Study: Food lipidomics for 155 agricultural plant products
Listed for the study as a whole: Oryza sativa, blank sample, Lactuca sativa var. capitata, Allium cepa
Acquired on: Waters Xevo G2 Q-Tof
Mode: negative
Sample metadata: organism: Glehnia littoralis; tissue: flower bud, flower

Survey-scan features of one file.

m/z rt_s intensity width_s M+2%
195.8102 833 4.1e2 3 -
160.8412 833 5.6e2 1 -
197.8085 833 6.2e2 6 -
341.0444 833 2.3e2 2 -
278.7337 833 3.3e2 1 -
191.0160 834 4.2e2 2 -
189.8614 834 2.0e2 3 -
221.8470 834 5.0e2 4 -
144.8848 834 3.5e2 2 -
121.0393 834 5.1e2 2 -
210.9480 834 4.4e2 6 -
125.8731 834 2.6e2 3 -
178.9791 834 2.0e2 2 -
206.9783 835 2.4e2 1 -
162.8375 835 3.3e2 4 -
106.0396 836 2.1e2 3 -
109.0377 837 8.0e2 3 -
257.8188 837 3.0e2 7 -
142.8825 838 2.7e2 2 -
303.9426 838 2.2e2 3 -
182.9211 838 4.7e2 1 -
164.8357 838 2.7e2 2 -
180.8354 838 6.5e2 3 -
197.8099 838 6.1e2 2 -
102.9505 838 2.4e2 1 -
136.8630 838 2.9e2 2 -
136.0511 839 2.6e2 2 -
143.8681 839 2.0e2 2 -
324.7128 839 2.8e2 2 -
318.7191 839 2.2e2 4 -
142.8875 839 2.1e2 2 -
221.8436 839 7.4e2 4 -
206.9692 840 2.8e2 4 -
199.8007 840 3.4e2 3 -
106.0418 840 3.0e2 2 -
189.8556 840 4.6e2 2 -
130.0417 840 2.4e2 4 -
144.8850 840 4.6e2 1 -
180.9227 841 4.5e2 3 -
257.8221 841 2.3e2 2 -
210.9525 841 4.5e2 3 -
107.0239 841 2.8e2 3 -
100.9350 841 2.2e2 2 -
132.8676 842 6.5e2 1 -
160.8438 842 4.5e2 1 -
189.8565 842 3.7e2 2 -
119.0230 842 2.6e2 1 -
197.8075 843 6.4e2 5 -
276.7426 843 3.6e2 3 -
184.9503 844 2.2e2 1 -
324.7110 844 2.4e2 3 -
322.7167 844 7.3e2 3 -
195.8130 844 7.2e2 2 -
122.0364 844 2.0e2 2 -
109.0403 846 7.6e2 5 -
132.8668 846 6.2e2 3 -
187.8583 846 6.1e2 4 -
162.8387 846 4.9e2 4 -
232.7605 846 2.6e2 2 -
223.8418 846 2.5e2 1 -
143.8686 846 2.0e2 2 -
210.9493 846 4.9e2 9 -
160.8446 846 3.7e2 2 -
162.8436 847 3.6e2 2 -
695.4770 847 2.7e2 1 -
219.8438 847 8.1e2 2 -
221.8442 847 6.7e2 2 -
123.0549 847 4.2e2 2 -
195.8084 848 5.7e2 3 -
303.9377 848 2.1e2 2 -
125.8740 848 3.3e2 1 -
671.4646 848 2.0e2 3 -
100.9319 848 5.9e2 2 -
182.9236 848 3.5e2 3 -
127.8702 849 2.0e2 5 -
121.0420 849 2.8e2 4 -
187.8621 849 3.9e2 3 -
221.8420 849 8.1e2 9 -
144.8845 849 2.5e2 2 -
132.8670 850 7.1e2 2 -
107.0274 850 5.0e2 1 -
144.8792 850 5.3e2 2 -
257.8206 850 3.6e2 3 -
341.0492 850 3.1e2 4 -
142.8829 850 2.9e2 8 -
222.8394 850 2.1e2 2 -
320.7139 850 4.4e2 4 -
256.9601 850 3.1e2 2 -
136.8651 851 2.6e2 3 -
180.9217 851 3.1e2 2 -
162.8403 851 3.4e2 2 -
130.0402 851 2.5e2 2 -
199.8041 852 3.4e2 3 -
320.7198 852 5.1e2 6 -
136.8607 852 2.4e2 2 -
206.9734 852 3.3e2 2 -
142.8799 852 2.1e2 2 -
121.0413 853 2.9e2 1 -
261.8872 853 2.9e2 3 -
286.7583 853 2.0e2 2 -
